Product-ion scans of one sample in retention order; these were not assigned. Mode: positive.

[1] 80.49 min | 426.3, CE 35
191.4:23 215.2:18 285.2:17 312.3:18 327.2:23 336.3:34 347.5:17 357.1:22 364.4:23 366.3:19 385.0:18 408.0:58 408.6:100 409.4:34

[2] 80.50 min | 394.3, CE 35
130.9:12 140.9:9 215.4:8 255.9:10 263.2:12 282.4:10 296.2:10 325.1:13 327.4:11 333.4:9 341.3:19 348.1:17 376.3:100 377.4:74

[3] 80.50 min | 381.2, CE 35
330.5:4 335.0:6 363.2:100 364.2:6

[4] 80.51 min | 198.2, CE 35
67.0:13 68.8:36 83.0:67 87.9:14 94.8:20 96.9:32 109.3:9 120.9:40 122.6:17 125.2:10 128.1:28 142.1:45 180.1:100 181.3:22

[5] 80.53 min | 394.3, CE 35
157.0:12 194.9:31 198.3:21 248.2:20 257.1:12 270.1:35 290.1:29 341.3:55 343.1:100 345.1:29 359.5:12 372.2:32 376.1:19 377.3:32

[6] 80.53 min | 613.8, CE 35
221.0:27 233.9:19 279.0:19 323.1:20 381.4:11 421.4:27 437.3:100 567.0:14 578.1:14 581.7:16 591.2:38 595.1:37 595.9:38 596.7:69

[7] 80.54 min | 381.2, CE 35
225.3:4 251.3:6 293.5:4 322.4:6 323.3:4 335.3:5 340.2:13 344.7:6 347.1:4 362.7:25 363.4:100 364.5:6 372.3:7

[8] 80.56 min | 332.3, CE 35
181.1:14 183.4:13 187.2:6 231.0:4 240.4:100 247.0:11 255.1:22 279.3:35 283.1:18 290.1:10 301.1:31 313.7:9 314.6:10 315.4:7

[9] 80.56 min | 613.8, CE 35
212.5:15 269.2:19 290.3:40 305.0:19 361.5:16 385.5:23 386.5:28 453.2:40 508.2:80 568.8:27 570.4:56 582.4:25 595.6:79 596.3:100

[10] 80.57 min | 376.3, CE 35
125.2:12 165.2:11 177.2:10 224.2:14 254.9:14 289.0:11 292.4:10 300.8:10 317.3:9 343.2:32 347.0:28 350.2:9 360.9:100 369.5:9

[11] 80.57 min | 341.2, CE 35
293.2:6 311.3:7 324.3:100 325.2:5

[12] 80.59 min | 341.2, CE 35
307.4:9 325.2:100

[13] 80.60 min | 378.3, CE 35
110.8:7 144.9:15 153.4:11 224.7:8 246.2:8 276.9:12 289.1:12 292.7:11 328.8:11 342.9:10 351.3:13 359.4:25 360.4:100 361.1:69

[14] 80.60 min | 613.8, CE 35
195.2:11 387.1:36 402.2:9 415.4:9 455.1:20 464.4:6 492.3:11 512.4:9 537.4:10 546.5:20 567.8:8 572.2:8 595.5:38 596.4:100

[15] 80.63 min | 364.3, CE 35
114.8:43 123.0:14 137.1:34 175.0:11 219.2:10 255.4:10 318.3:16 322.2:62 328.8:100 342.4:10 346.2:65 347.1:25 347.7:14 355.0:21

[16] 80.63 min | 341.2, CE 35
325.3:100

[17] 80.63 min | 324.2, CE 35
268.2:100

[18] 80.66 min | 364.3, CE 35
121.0:17 122.8:24 126.9:18 133.1:16 173.3:16 175.1:29 193.2:24 239.1:24 266.0:12 315.3:40 328.4:17 329.0:15 336.3:18 346.2:100

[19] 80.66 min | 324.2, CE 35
268.2:100

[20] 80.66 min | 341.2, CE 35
307.2:8 324.7:9 325.4:100

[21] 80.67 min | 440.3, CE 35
124.9:37 133.1:34 251.5:38 256.9:25 325.5:23 338.3:29 355.3:22 359.0:30 368.3:34 399.2:41 422.2:100 423.4:65 425.2:34 431.2:46

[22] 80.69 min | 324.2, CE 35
268.2:100

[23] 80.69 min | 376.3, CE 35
141.1:9 206.9:8 213.3:9 259.2:6 268.4:9 278.3:7 327.2:8 330.8:15 335.2:6 341.2:94 345.0:10 353.2:12 358.2:12 359.2:100

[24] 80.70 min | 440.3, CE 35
133.1:17 165.1:26 173.1:27 207.1:13 263.1:28 327.6:13 353.1:18 365.9:15 391.3:23 404.6:39 405.2:13 421.9:100 422.6:11 423.4:26

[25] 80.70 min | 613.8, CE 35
305.3:26 313.4:14 314.8:11 353.3:11 354.4:7 459.8:6 463.5:8 471.5:10 516.3:17 567.2:19 577.9:16 582.6:17 595.4:56 596.3:100

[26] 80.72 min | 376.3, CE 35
140.9:6 198.2:9 243.2:16 253.1:8 291.4:23 318.3:8 325.1:9 327.1:14 335.4:12 341.2:100 342.9:7 345.2:9 358.1:56 359.2:65

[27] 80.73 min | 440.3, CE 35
147.2:21 187.9:22 245.1:31 259.3:37 276.8:21 357.1:35 369.4:21 391.2:33 394.9:29 399.2:69 405.2:53 409.4:42 421.6:53 422.2:100

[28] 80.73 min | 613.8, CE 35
278.3:7 345.1:9 361.3:14 367.1:33 407.4:20 431.2:31 467.2:14 497.9:13 538.2:19 567.6:10 595.2:100 596.4:52 605.0:22 613.9:20

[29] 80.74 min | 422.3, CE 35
139.3:54 157.0:25 265.2:100 269.2:24 337.3:48 339.1:56 355.0:44 373.0:35 386.5:26 390.7:27 400.2:35 404.2:65 405.3:33 407.5:51

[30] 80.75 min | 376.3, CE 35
175.0:10 200.1:20 222.6:14 239.3:11 267.1:10 291.3:12 313.2:10 325.2:14 327.0:32 340.7:18 341.3:100 358.3:44 359.0:88 367.6:10

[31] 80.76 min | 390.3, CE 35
341.3:100 355.2:11 358.8:14 359.5:5

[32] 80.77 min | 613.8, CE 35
281.1:62 304.9:42 425.1:54 432.6:26 441.3:33 490.5:38 492.8:37 524.0:31 569.3:24 569.9:55 594.5:28 596.0:100 604.5:62 605.8:37

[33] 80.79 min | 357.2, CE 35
247.1:5 251.3:20 265.3:13 341.3:100

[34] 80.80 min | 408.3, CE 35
133.5:10 157.0:32 245.4:16 265.2:47 323.2:26 334.1:8 337.2:18 341.4:18 355.3:13 372.4:11 373.2:10 390.4:100 391.3:36

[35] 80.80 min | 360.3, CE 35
233.3:9 235.2:6 251.2:13 252.5:8 266.4:5 275.5:6 289.2:8 293.3:9 311.0:24 319.4:7 324.2:13 325.1:9 342.2:100 343.1:15

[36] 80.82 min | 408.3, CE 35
146.7:22 237.3:17 257.4:21 265.3:29 271.4:24 279.4:29 323.4:38 324.3:19 341.3:76 359.3:31 362.0:16 372.7:56 390.2:100 391.3:45

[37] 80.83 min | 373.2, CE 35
187.1:13 195.3:9 197.1:6 199.1:11 215.0:13 225.2:14 227.0:22 228.1:7 279.2:29 281.3:31 309.2:9 339.5:34 342.2:8 355.2:100

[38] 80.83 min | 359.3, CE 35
151.1:14 161.0:9 211.0:7 235.3:7 251.3:8 252.3:21 275.3:7 283.8:7 310.7:6 311.3:7 325.1:13 329.3:7 342.3:100 343.2:24

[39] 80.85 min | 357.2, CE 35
136.9:4 244.9:4 251.3:12 265.3:6 303.5:5 310.2:5 323.4:5 341.3:100

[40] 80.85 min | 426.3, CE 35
143.0:44 153.0:59 188.7:39 239.1:28 258.1:37 268.3:27 309.3:32 324.1:41 332.1:62 352.0:66 366.7:78 391.3:51 408.3:100 409.3:74

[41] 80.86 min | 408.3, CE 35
148.9:14 183.2:27 255.0:13 275.2:14 332.6:14 334.2:16 341.4:64 355.4:14 357.3:14 359.3:17 373.0:16 389.5:16 390.2:25 391.2:100

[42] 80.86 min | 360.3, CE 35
106.8:15 151.3:19 179.0:30 189.2:14 191.0:12 209.2:22 213.1:16 237.2:12 271.7:17 275.4:30 311.1:38 329.0:32 342.1:100 342.8:18

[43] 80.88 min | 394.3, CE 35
123.2:34 145.2:13 213.3:26 253.4:44 323.5:65 341.3:42 345.2:29 349.2:14 354.1:26 358.9:32 363.2:35 376.1:100 377.4:34

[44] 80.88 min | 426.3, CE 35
254.1:6 263.3:5 281.2:10 302.9:6 324.2:13 339.1:17 357.2:6 378.3:5 380.2:9 398.7:24 408.3:100 409.3:13

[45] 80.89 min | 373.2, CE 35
117.2:7 168.9:10 183.3:8 184.9:4 224.4:15 233.2:15 248.1:8 253.2:14 269.3:6 278.9:17 281.2:9 311.6:16 323.2:10 355.3:100

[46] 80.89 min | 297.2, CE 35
239.1:10 279.2:100

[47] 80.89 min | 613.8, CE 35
218.6:11 307.4:18 348.8:8 383.9:8 402.1:12 415.2:6 482.7:18 553.7:16 570.5:7 577.2:14 595.4:19 596.2:100

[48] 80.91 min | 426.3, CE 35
146.9:29 153.1:16 163.2:16 191.2:17 263.2:18 281.3:16 339.9:17 344.3:22 363.1:23 376.9:24 380.1:26 390.3:41 404.0:30 408.2:100

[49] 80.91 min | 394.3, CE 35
187.3:7 256.7:10 259.1:7 271.1:13 278.2:5 298.9:6 320.4:7 321.2:13 323.4:22 341.5:20 345.5:6 353.5:5 358.9:15 377.5:100

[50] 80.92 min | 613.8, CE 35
365.2:17 399.5:34 415.5:15 416.2:20 549.2:20 553.1:56 554.9:31 582.3:41 589.4:43 593.1:42 594.9:63 595.5:13 596.3:36 605.3:100

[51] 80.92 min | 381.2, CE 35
157.9:6 195.2:8 263.2:10 271.2:12 293.4:18 299.3:8 307.5:27 321.4:9 322.0:9 323.2:12 339.9:10 350.3:6 363.2:100 371.5:7

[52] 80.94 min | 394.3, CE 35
255.8:17 257.3:11 267.3:17 336.4:7 337.0:9 340.7:7 341.5:20 342.6:6 349.6:14 353.3:10 359.3:9 363.3:7 376.9:100 377.6:17

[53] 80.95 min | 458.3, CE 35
275.2:40 309.4:44 325.2:19 327.1:23 351.7:38 395.3:73 401.5:26 409.3:31 412.4:20 423.2:38 429.3:50 440.3:68 441.3:100 445.2:22

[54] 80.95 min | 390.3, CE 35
341.2:100 355.3:31 359.1:11

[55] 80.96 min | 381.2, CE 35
151.4:10 253.6:5 283.0:11 321.0:5 328.0:5 333.3:9 363.1:100

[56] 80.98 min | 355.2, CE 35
225.2:7 309.3:4 313.3:20 313.9:42 319.2:6 331.4:4 337.3:100

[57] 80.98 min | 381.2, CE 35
190.9:5 293.4:9 336.1:5 339.2:8 362.2:9 363.3:100 364.4:8

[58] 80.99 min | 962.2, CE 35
961.9:100

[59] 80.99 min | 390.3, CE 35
154.0:5 273.9:4 341.3:100 359.0:14

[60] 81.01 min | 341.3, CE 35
247.2:6 307.1:5 325.3:100

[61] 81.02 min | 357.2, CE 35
199.1:6 245.4:8 263.4:5 288.2:6 312.0:5 325.3:6 339.2:100 348.6:21

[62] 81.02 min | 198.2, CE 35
72.1:18 78.8:31 80.9:62 82.9:100 86.0:26 93.1:62 96.9:80 107.0:62 111.0:60 114.1:75 128.0:68 135.0:20 155.9:36 180.1:38

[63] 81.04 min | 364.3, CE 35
117.0:22 123.1:34 124.9:57 131.4:23 211.2:85 277.4:22 279.3:25 315.0:49 321.9:26 323.5:27 328.8:100 346.2:70 347.0:27 355.4:68

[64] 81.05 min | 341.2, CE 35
325.3:100

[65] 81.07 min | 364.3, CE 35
105.1:26 153.0:26 154.7:67 167.1:38 175.1:27 179.3:55 210.1:38 242.8:31 300.9:51 315.2:44 323.5:51 328.4:47 345.9:100 354.9:66

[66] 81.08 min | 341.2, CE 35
307.2:7 325.2:100

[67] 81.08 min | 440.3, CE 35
134.8:18 155.1:14 160.9:8 177.1:14 187.1:10 210.7:11 277.3:13 283.3:14 295.3:55 351.2:13 353.2:52 404.3:12 421.6:45 422.5:100

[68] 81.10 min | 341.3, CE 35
247.3:4 323.3:100

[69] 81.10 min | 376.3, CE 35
214.0:10 242.9:19 249.3:14 253.0:11 271.2:23 285.3:10 301.0:23 306.7:11 336.2:10 341.1:100 344.9:16 358.5:25 359.2:44 367.8:11

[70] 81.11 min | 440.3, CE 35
179.2:8 212.8:14 229.2:26 231.1:9 296.4:32 318.4:25 327.0:52 340.3:75 347.2:38 364.1:12 369.3:17 422.2:100 423.2:25

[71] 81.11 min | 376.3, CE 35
117.0:16 127.1:13 130.9:11 147.1:12 175.0:17 235.6:18 239.4:32 251.4:10 315.2:35 317.3:9 327.3:18 332.4:16 337.4:14 361.1:100

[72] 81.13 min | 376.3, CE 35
123.1:13 160.9:10 223.0:8 237.1:8 265.4:30 300.3:11 305.5:13 307.6:15 313.2:9 339.4:11 341.5:36 345.2:9 358.3:72 359.3:100

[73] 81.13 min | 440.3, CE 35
135.2:16 281.3:15 282.4:15 295.1:16 353.5:15 379.4:29 391.3:35 393.5:16 394.3:18 395.9:14 402.0:16 404.7:35 421.2:20 422.2:100

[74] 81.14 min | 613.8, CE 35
223.1:36 344.0:30 351.1:18 508.2:38 551.8:32 557.4:89 567.1:26 577.2:21 595.2:81 596.3:100

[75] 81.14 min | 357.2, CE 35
315.7:5 321.4:8 339.3:100 340.6:5

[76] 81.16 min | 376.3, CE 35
152.9:9 192.0:4 194.3:7 201.3:6 291.4:4 311.3:5 317.8:11 327.1:4 330.3:4 341.2:100 345.1:9 358.0:14 359.0:44

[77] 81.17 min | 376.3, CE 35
126.8:19 140.9:13 153.1:7 155.1:7 177.2:13 217.1:9 241.0:10 289.2:11 311.2:11 320.2:7 343.3:17 360.5:49 361.2:100 362.1:9

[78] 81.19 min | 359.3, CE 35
251.2:37 265.4:8 314.4:5 340.6:77 341.4:100

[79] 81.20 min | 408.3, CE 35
203.0:25 227.5:10 255.3:17 257.4:21 272.9:8 290.3:8 341.1:54 345.3:33 359.4:9 364.3:14 371.9:11 372.7:36 390.4:100 391.6:18

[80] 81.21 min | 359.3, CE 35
137.0:12 159.1:11 195.1:16 231.3:14 235.0:17 241.3:12 252.2:13 293.1:16 297.7:10 307.3:10 325.3:19 341.7:64 342.4:100 343.2:10

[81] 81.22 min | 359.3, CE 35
251.3:16 265.3:10 315.2:4 323.4:5 340.6:100 341.4:98

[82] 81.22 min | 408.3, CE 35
211.2:59 222.4:25 227.2:23 239.2:19 255.5:22 257.3:39 303.4:23 323.2:28 341.4:76 355.0:21 372.7:23 377.3:46 390.2:100 398.7:23

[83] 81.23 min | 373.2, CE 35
157.1:6 160.9:9 172.7:7 184.1:13 201.0:13 203.2:8 211.2:7 214.7:9 265.3:12 279.3:21 315.2:15 334.1:17 345.4:10 355.0:100

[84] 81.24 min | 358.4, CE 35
327.7:5 340.4:100 341.5:22

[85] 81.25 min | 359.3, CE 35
251.3:14 314.6:15 340.5:42 341.3:100

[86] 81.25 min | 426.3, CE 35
149.4:8 227.4:10 241.0:12 257.2:8 281.4:7 290.4:8 299.4:11 332.3:13 382.2:9 385.8:11 390.3:20 407.5:31 408.3:100 409.2:14

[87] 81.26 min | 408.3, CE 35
185.2:20 200.0:18 221.4:16 299.2:21 341.3:55 354.2:24 355.5:36 358.8:16 366.4:17 367.1:20 371.7:16 372.9:18 390.3:100 391.1:60

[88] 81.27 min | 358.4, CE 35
314.5:6 340.4:100 341.4:10

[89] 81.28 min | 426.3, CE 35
156.2:19 167.1:17 281.4:50 308.8:15 312.0:16 319.2:16 363.3:14 380.3:54 384.7:26 391.4:16 405.5:12 407.2:34 408.3:100 409.2:34

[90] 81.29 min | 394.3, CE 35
135.2:23 185.2:29 257.1:48 271.4:19 280.8:23 301.3:45 341.4:75 342.3:25 345.3:29 347.4:19 358.3:21 376.2:100 377.2:96 385.4:57

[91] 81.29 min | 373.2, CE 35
169.0:5 173.0:5 200.9:11 211.0:4 279.3:26 281.4:18 309.2:4 337.4:11 355.3:100 364.2:6

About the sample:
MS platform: LTQ-FT (Thermo Fisher Scientific)
Run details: blank or medium control
Data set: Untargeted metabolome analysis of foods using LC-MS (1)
